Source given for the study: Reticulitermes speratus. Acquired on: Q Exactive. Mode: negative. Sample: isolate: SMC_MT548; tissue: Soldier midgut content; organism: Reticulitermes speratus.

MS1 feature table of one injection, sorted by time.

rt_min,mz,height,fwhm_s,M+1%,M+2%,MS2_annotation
35.00,690.5065,4.9e4,13,45,-,
35.00,874.6158,4.7e4,13,61,-,
35.00,1028.5333,4.0e4,9,-,-,
35.04,898.5763,5.9e5,12,50,15,
35.04,914.5502,4.7e5,12,51,22,
35.04,982.5374,1.4e5,15,58,-,
35.04,960.5457,1.0e5,10,42,-,
35.04,966.5638,9.7e4,12,38,-,
35.04,998.5109,5.0e4,12,86,-,
35.04,975.5204,4.2e4,9,67,-,
35.04,902.5192,3.6e4,15,-,-,
35.08,671.5480,2.6e5,28,44,13,
35.08,632.5005,4.6e4,11,-,-,
35.08,790.5489,4.2e4,34,-,-,
35.11,750.5421,1.5e5,11,50,-,
35.11,792.5742,3.8e4,23,-,-,
35.14,249.9774,1.5e6,9,7,1,
35.14,235.9253,1.4e6,9,4,-,
35.14,352.8527,5.1e5,9,-,-,
35.14,366.9044,1.3e5,9,-,-,
35.14,239.9486,1.1e5,9,-,-,
35.14,436.8137,1.0e5,9,-,-,
35.14,285.9080,1.0e5,81,-,-,
35.14,309.8558,9.7e4,15,-,-,
35.14,724.5262,9.1e4,11,38,-,
35.14,247.9822,8.5e4,9,-,-,
35.14,233.9302,8.0e4,9,-,-,
35.14,225.8964,7.8e4,9,-,-,
35.14,350.8572,7.7e4,11,-,-,
35.14,261.8505,6.9e4,21,-,-,
35.14,469.7793,5.5e4,19,-,-,
35.14,356.8296,5.0e4,26,-,-,
35.14,557.8320,4.8e4,9,-,-,
35.14,660.7077,4.5e4,19,-,-,
35.14,241.9458,4.0e4,13,-,-,
35.14,264.0297,3.6e4,30,-,-,
35.14,232.9307,3.5e4,55,-,-,
35.18,788.5425,2.8e5,45,53,-,
35.18,854.5892,1.1e5,15,51,-,
35.18,584.5241,7.8e4,11,27,-,
35.22,784.5088,4.6e5,13,44,-,
35.22,868.4697,1.1e5,11,42,-,
35.22,814.4960,5.9e4,13,48,-,
35.22,730.5368,5.0e4,13,39,-,
35.22,774.4807,4.0e4,17,-,-,
35.22,779.5177,3.5e4,13,-,-,
35.22,790.4533,3.5e4,11,-,-,
35.26,716.5214,4.5e6,13,43,11,
35.26,800.4826,3.4e5,13,46,17,
35.26,846.4777,7.9e4,13,63,-,
35.26,852.4957,6.2e4,11,60,-,
35.26,683.5477,3.7e4,13,-,-,
35.33,818.5893,4.1e5,19,52,-,
35.33,726.5423,2.3e5,13,47,11,
35.33,789.6098,7.8e4,23,-,-,
35.33,844.6047,5.7e4,10,-,-,
35.33,886.5762,5.3e4,13,-,-,
35.33,902.5505,4.8e4,17,-,-,
35.43,446.9871,3.9e4,568,-,-,
35.47,856.6032,5.0e4,26,82,-,
35.47,820.5960,4.7e4,17,-,-,
35.51,816.4698,9.8e4,13,41,51,
35.51,756.5525,8.7e4,13,-,-,
35.51,862.4934,7.7e4,11,-,-,
35.51,940.4803,5.9e4,17,68,-,
35.51,233.9295,5.6e4,13,-,-,
35.51,346.9938,4.5e4,28,-,-,
35.51,275.8789,4.0e4,65,-,-,
35.54,742.5366,1.8e7,13,48,13,
35.54,810.5244,1.5e6,13,45,14,
35.54,826.4978,1.2e6,13,46,18,
35.54,872.4942,2.6e5,13,54,14,
35.54,840.5108,1.8e5,13,73,-,
35.54,878.5119,1.8e5,13,43,-,
35.54,887.4667,1.5e5,11,89,-,
35.54,805.5327,1.5e5,13,49,-,
35.54,842.4613,1.3e5,13,63,-,
35.54,584.5238,1.1e5,11,45,-,
35.54,933.4646,1.1e5,13,58,-,
35.54,800.4953,1.1e5,13,51,-,
35.54,910.4587,1.0e5,17,55,39,
35.54,1487.0828,9.2e4,11,-,-,
35.54,890.4687,8.4e4,13,52,-,
35.54,876.5166,7.9e4,11,-,-,
35.54,962.4723,7.2e4,17,46,-,
35.54,1001.4511,6.9e4,13,-,-,
35.54,250.1441,5.8e4,50,-,-,
35.54,884.4550,5.0e4,20,-,-,
35.54,1017.4263,4.7e4,11,-,-,
35.54,878.4673,4.5e4,17,53,-,
35.57,894.4852,3.1e5,16,47,14,
35.57,904.5112,1.0e5,9,-,-,
35.57,956.4562,7.4e4,16,39,-,
35.57,856.5175,6.9e4,13,-,-,
35.57,947.5124,5.7e4,13,-,-,
35.61,978.4465,5.8e4,16,-,-,
35.61,524.9782,5.8e4,83,-,-,
35.65,581.5246,1.5e5,11,33,-,
35.69,766.5373,5.8e5,11,46,-,
35.69,626.5346,1.0e5,13,44,-,
35.69,704.5221,3.9e4,22,-,-,
35.72,596.5239,5.4e4,11,-,-,
35.76,348.8582,5.0e4,26,-,-,
35.79,849.5841,6.5e4,10,42,-,
35.79,685.5642,5.1e4,33,58,-,
35.79,886.5761,4.3e4,17,38,-,
35.83,801.6109,1.4e5,15,53,18,
35.86,730.5378,4.0e5,14,44,9,
35.89,798.5255,5.2e4,17,40,-,
35.89,814.4988,4.0e4,17,-,-,
35.97,768.5524,7.8e4,14,46,-,
36.03,626.5356,7.8e4,11,41,-,
36.19,608.5248,1.0e5,19,39,-,
36.32,730.5380,6.2e5,10,43,11,PE 35:1; C40H78NO8P [M-H]-
36.32,700.5275,1.9e5,16,41,-,
36.32,697.5640,1.2e5,14,35,-,
36.32,798.5260,6.9e4,10,52,-,
36.32,814.4991,6.7e4,10,62,-,
36.32,715.5753,3.7e4,20,-,-,
36.49,840.6109,4.5e4,14,55,-,
36.49,455.8616,4.1e4,95,-,-,
36.52,756.5535,1.1e5,18,40,-,
36.52,702.5429,7.9e4,14,50,-,
36.56,806.5903,9.5e4,12,38,-,
36.59,726.5431,2.5e5,12,57,-,
36.59,803.6265,4.0e4,24,54,-,
36.71,750.5428,3.0e5,10,46,-,
36.71,610.5402,8.3e4,14,35,-,
36.71,816.6115,5.1e4,10,46,-,
36.71,640.5510,4.0e4,10,30,-,
36.81,832.6053,1.5e6,15,49,14,
36.81,900.5919,1.8e5,15,35,15,
36.81,916.5661,1.5e5,15,43,24,
36.81,729.5609,7.4e4,10,-,-,
36.81,822.5769,6.2e4,13,45,41,
36.81,984.5533,5.1e4,10,72,-,
36.81,962.5619,3.9e4,10,-,-,
36.92,726.5428,8.3e5,12,43,-,
36.96,744.5531,3.8e5,12,49,13,
36.96,794.5292,8.2e4,10,50,-,
36.96,810.5029,7.1e4,10,39,-,
36.99,752.5582,1.1e6,12,48,13,
36.99,820.5455,1.2e5,12,54,-,
36.99,836.5199,1.0e5,10,46,-,
36.99,718.5380,4.7e4,12,45,-,
36.99,904.5043,3.5e4,8,-,-,
37.02,478.8524,5.3e4,95,-,-,
37.09,699.5796,7.1e4,35,42,-,
37.16,714.5428,1.4e5,21,44,15,
37.20,728.5582,2.0e6,13,44,12,
37.20,796.5455,2.2e5,9,42,-,
37.20,610.5399,1.6e5,21,46,-,
37.20,820.6060,3.5e4,17,-,-,
37.23,758.5692,3.5e4,13,-,-,
37.27,744.5526,7.5e6,10,48,12,
37.27,812.5421,7.4e5,10,48,9,
37.27,828.5137,6.6e5,10,45,17,
37.27,896.5019,1.8e5,10,54,-,
37.27,874.5109,1.3e5,10,43,-,
37.27,880.5274,1.0e5,8,61,-,
37.27,807.5498,9.6e4,10,42,-,
37.27,802.5113,8.3e4,10,39,-,
37.27,912.4753,8.1e4,12,57,-,
37.27,844.4769,7.9e4,10,-,-,
37.27,842.5260,7.9e4,10,57,-,
37.27,818.4859,6.6e4,10,49,-,
37.27,964.4889,6.5e4,8,-,-,
37.27,890.4846,6.4e4,8,-,-,
37.27,935.4801,5.9e4,8,-,-,
37.27,889.4809,5.5e4,8,-,-,
37.27,942.4953,5.4e4,10,-,-,
37.27,958.4698,5.3e4,12,-,-,
37.27,906.5269,4.5e4,8,-,-,
37.27,367.9061,3.8e4,122,-,-,
37.30,303.9130,3.9e4,392,-,-,
37.34,846.6211,3.5e4,22,60,-,
37.37,770.5685,9.8e4,12,50,-,
37.40,366.9044,4.5e4,35,-,-,
37.80,609.5563,1.7e5,13,50,12,
37.80,599.5277,3.6e4,13,40,-,
37.83,758.5692,1.6e5,19,43,12,
37.83,770.5691,1.0e5,11,50,11,
37.88,877.6315,3.8e4,9,55,-,
38.07,818.6271,3.7e4,19,51,-,
38.23,796.5458,1.2e5,12,47,-,
38.23,758.5690,1.1e5,12,39,-,
38.23,636.5557,8.7e4,10,37,-,
38.27,728.5585,8.9e5,12,47,-,
38.27,812.5200,9.8e4,12,36,-,
38.37,403.8481,4.0e4,761,-,-,
38.40,467.4455,3.6e4,10,-,-,
38.43,500.7834,6.5e4,16,-,-,
38.50,455.8615,4.3e4,288,-,-,
38.50,798.5621,4.2e4,10,51,-,
38.50,814.5358,3.8e4,10,51,-,
38.53,730.5742,4.5e5,10,44,11,
38.53,471.8353,3.8e4,567,-,-,
38.72,754.5741,5.5e4,11,62,-,
38.72,683.5265,5.2e4,9,46,-,
38.72,500.8432,4.3e4,442,-,-,
38.82,780.5894,5.0e4,12,67,-,
38.92,709.5419,5.3e4,10,60,-,
38.95,638.5712,6.1e4,10,31,-,
38.98,756.5897,1.4e5,10,42,12,
39.05,772.5847,1.2e5,12,56,-,
39.15,462.8787,3.6e4,329,-,-,
39.35,494.8264,3.7e4,330,-,-,
39.58,394.8911,8.6e4,551,-,-,
39.61,348.8951,7.5e4,716,-,-,
39.64,637.5875,8.3e4,15,46,-,
39.81,326.9042,6.5e4,578,-,-,
39.84,264.9341,1.0e5,714,-,-,
39.84,557.8319,7.5e4,8,-,-,
39.84,469.7795,6.6e4,6,-,-,
39.87,383.8797,3.9e4,86,-,-,
40.23,248.9600,7.1e4,492,-,-,
40.23,332.9214,6.0e4,483,-,-,
40.89,808.6205,5.9e5,15,54,15,
40.89,892.5815,5.5e4,16,65,-,
40.89,876.6076,4.9e4,15,57,-,
41.28,796.6212,1.1e5,12,51,-,
41.41,416.8824,4.3e4,540,-,-,
41.58,822.6365,1.7e5,12,59,14,
41.64,280.9080,8.8e4,819,-,-,
41.73,432.8559,4.6e4,644,-,-,
41.83,307.8555,7.4e4,7,-,-,
41.83,342.8776,5.4e4,565,-,-,
41.83,320.8855,5.2e4,10,-,-,
42.06,410.8652,7.6e4,506,-,-,
42.37,307.8556,4.7e4,15,-,-,
43.04,307.8555,7.8e4,7,-,-,
43.04,498.7832,3.8e4,14,-,-,
43.28,469.7796,4.3e4,14,-,-,
43.31,500.7834,4.9e4,12,19,34,
43.45,296.8818,4.1e4,745,-,-,
43.67,364.8687,5.4e4,662,-,-,
43.76,307.8555,4.0e4,12,-,-,
45.07,839.5724,3.9e4,17,70,-,
46.59,761.5959,1.1e5,11,68,27,
46.87,391.0308,6.4e4,866,-,-,
47.47,426.8382,4.4e4,51,-,-,
47.50,336.8581,3.2e5,5,9,23,
47.50,307.8555,2.3e5,7,-,-,
47.50,498.7826,1.1e5,9,-,-,
47.50,335.8613,6.1e4,7,-,-,
47.50,488.8071,6.0e4,7,-,-,
47.50,320.8857,5.8e4,7,-,-,
47.50,334.8634,4.4e4,9,-,-,
47.50,582.7446,3.6e4,7,-,-,
47.50,504.7806,3.6e4,9,-,-,
47.74,336.8581,4.1e4,9,-,-,
47.84,348.9837,4.1e4,413,-,-,
47.90,335.8906,3.9e4,626,14,-,
48.30,336.8580,1.1e5,8,-,-,
48.30,335.8613,4.6e4,8,-,-,
48.30,338.8577,4.6e4,8,-,-,
49.25,336.8580,1.2e5,7,-,-,
49.45,336.8581,2.9e5,7,-,-,
49.45,482.7878,1.3e5,10,-,-,
49.45,338.8577,7.7e4,12,-,-,
49.45,350.9101,6.0e4,13,-,-,
49.45,453.7854,6.0e4,7,-,-,
49.45,349.8666,5.8e4,7,16,-,
49.45,320.8856,5.6e4,9,-,-,
49.45,340.8350,5.5e4,12,-,-,
49.45,484.7874,4.9e4,13,-,-,
49.45,334.8634,4.4e4,7,-,-,
49.45,488.8068,4.2e4,14,-,-,
49.45,326.8293,3.9e4,12,-,-,
49.45,537.7465,3.8e4,7,-,-,
49.45,504.7806,3.7e4,7,-,-,
49.54,377.9371,3.6e4,441,-,-,
50.02,482.7883,5.6e4,7,32,-,
50.02,340.8351,3.6e4,7,20,-,
50.31,336.8581,2.0e5,7,14,-,
50.31,482.7874,7.3e4,7,-,-,
50.31,350.9101,5.5e4,8,-,-,
50.31,453.7854,4.9e4,9,19,-,
50.31,484.7882,4.0e4,11,-,-,
50.31,334.8634,3.9e4,7,-,-,
50.54,317.9649,5.4e4,23,-,-,
50.54,437.9883,3.9e4,76,-,-,
50.58,419.9840,1.3e5,567,-,-,
51.07,375.8422,3.8e4,38,-,-,
51.20,336.8580,3.8e5,7,9,2,
51.20,482.7876,1.3e5,11,-,-,
51.20,350.9100,7.7e4,7,-,-,
51.20,349.8663,6.6e4,14,-,-,
51.20,335.8611,6.4e4,19,-,-,
51.20,453.7853,6.2e4,7,-,-,
51.20,484.7881,6.2e4,9,-,-,
51.20,334.8630,4.7e4,7,-,-,
51.20,340.8349,4.7e4,7,-,-,
51.20,326.8293,3.7e4,9,-,-,
51.26,409.9550,5.1e4,370,20,-,
51.41,336.8579,1.7e5,10,-,-,
51.41,482.7883,6.5e4,11,-,-,
51.41,350.9100,4.2e4,11,-,-,
51.69,336.8580,1.9e5,8,-,-,
51.69,453.7856,4.0e4,9,-,-,
51.69,482.7880,3.6e4,8,50,101,
51.97,336.8579,1.3e5,12,-,-,
52.00,349.8664,5.6e4,28,-,-,
52.32,451.2906,6.8e4,628,-,-,
52.58,336.8579,1.4e5,14,-,-,
52.86,349.8664,5.4e4,12,-,-,
52.90,336.8581,2.3e5,10,-,-,
52.90,453.7856,4.9e4,10,48,-,
52.90,484.7878,4.5e4,13,-,-,
52.90,582.7434,4.5e4,18,-,-,
52.90,305.8603,4.3e4,13,-,-,
52.90,350.9104,4.1e4,10,-,-,
53.20,336.8579,1.3e5,10,-,-,
53.20,453.7855,4.0e4,10,-,-,
54.10,553.8386,5.6e4,9,-,-,
54.10,539.7853,4.2e4,16,-,-,
54.44,325.1836,8.6e4,691,-,-,
54.82,242.1755,4.4e4,573,-,-,
55.02,338.8578,9.0e4,43,-,-,
55.02,349.8664,5.5e4,14,-,-,
55.02,482.7877,4.2e4,19,43,92,
55.05,336.8579,1.5e5,16,-,-,
55.05,453.7856,5.7e4,19,-,-,
55.09,455.7853,5.2e4,19,-,-,
55.09,494.7883,4.6e4,41,-,-,
55.23,380.9957,1.3e5,1146,-,-,
55.48,241.9457,4.6e4,248,-,-,
55.68,349.9442,6.7e4,447,-,-,
56.19,351.9409,4.6e4,236,-,-,
56.23,508.2058,1.5e5,15,-,-,
56.23,315.9642,7.5e4,320,-,-,
56.23,510.2033,6.1e4,11,-,-,
56.23,652.3111,6.0e4,15,-,-,
56.23,520.2144,5.2e4,21,-,-,
56.23,498.1779,4.6e4,19,-,-,
56.23,535.2252,4.4e4,31,-,-,
56.23,508.9096,4.2e4,37,-,-,
56.23,631.8504,3.6e4,198,-,-,
56.26,582.7434,4.4e4,57,-,-,
56.33,420.8396,5.3e4,208,-,-,
56.54,432.8190,3.7e4,147,-,-,
56.57,336.8577,2.0e5,8,-,-,
56.57,482.7883,3.9e4,14,-,-,
56.99,353.8550,4.1e4,47,-,-,
57.03,266.9678,8.6e4,369,-,-,
57.03,363.9547,5.1e4,15,-,-,
57.13,239.9486,1.2e5,424,-,-,
57.13,311.1681,1.1e5,695,-,-,
57.13,232.9307,3.8e4,60,-,-,
57.30,361.9696,9.2e4,371,-,-,
57.30,309.8556,7.0e4,405,-,-,
57.30,524.8838,5.2e4,204,-,-,
57.30,463.0322,4.4e4,87,-,-,
57.30,403.8476,4.0e4,193,-,-,
57.34,370.0013,7.3e5,426,-,-,
57.34,384.0535,2.9e5,426,-,-,
57.34,518.2348,2.1e5,64,-,-,
57.34,271.9208,9.4e4,373,-,-,
57.34,505.0790,6.1e4,59,-,-,
57.34,386.9917,5.6e4,239,-,-,
57.34,338.0482,4.7e4,110,-,-,
57.34,613.7152,3.8e4,11,-,-,
57.44,661.7091,6.7e4,270,-,-,
57.48,497.7857,7.0e4,362,-,-,
57.48,656.7132,6.6e4,281,-,-,
57.55,342.0513,5.0e4,1156,-,-,
57.62,496.7872,1.1e5,154,-,-,
57.62,499.7846,6.0e4,193,-,-,
57.62,390.8692,4.5e4,208,-,-,
57.66,323.9961,5.1e5,409,-,-,
57.66,359.9729,2.7e5,439,-,-,
57.66,436.8136,7.6e4,284,-,-,
57.66,494.0483,5.9e4,116,-,-,
57.66,489.2819,4.9e4,30,-,-,
57.66,322.0006,4.5e4,251,-,-,
57.66,483.9778,4.4e4,48,-,-,
57.66,324.8451,3.8e4,15,-,-,
57.69,469.7794,3.4e5,337,15,-,
57.69,462.0306,2.0e5,337,-,-,
57.69,658.7118,8.4e4,271,-,-,
57.69,303.9387,4.4e4,259,-,-,
57.69,496.0454,3.6e4,40,-,-,
57.76,660.7072,3.1e5,366,-,-,
57.79,330.9991,5.9e4,603,-,-,
57.79,297.1523,4.9e4,551,-,-,
57.79,299.9183,4.9e4,99,-,-,
57.91,342.8537,3.6e4,15,-,-,
57.94,430.9921,1.1e5,1520,-,-,
57.94,467.7839,6.6e4,292,-,-,
57.98,515.7853,4.5e4,65,-,-,
58.05,350.8572,6.2e4,327,-,-,
58.18,249.9775,1.1e6,545,-,-,
58.18,498.7824,4.4e5,334,-,-,
58.18,307.8552,3.5e5,253,-,-,
58.18,336.8579,2.4e5,8,-,-,
58.18,342.0065,1.5e5,390,15,-,
58.18,453.7849,8.5e4,12,-,-,
58.18,247.9822,7.4e4,356,-,-,
58.18,494.7885,6.6e4,25,-,-,
58.18,349.8663,6.1e4,10,-,-,
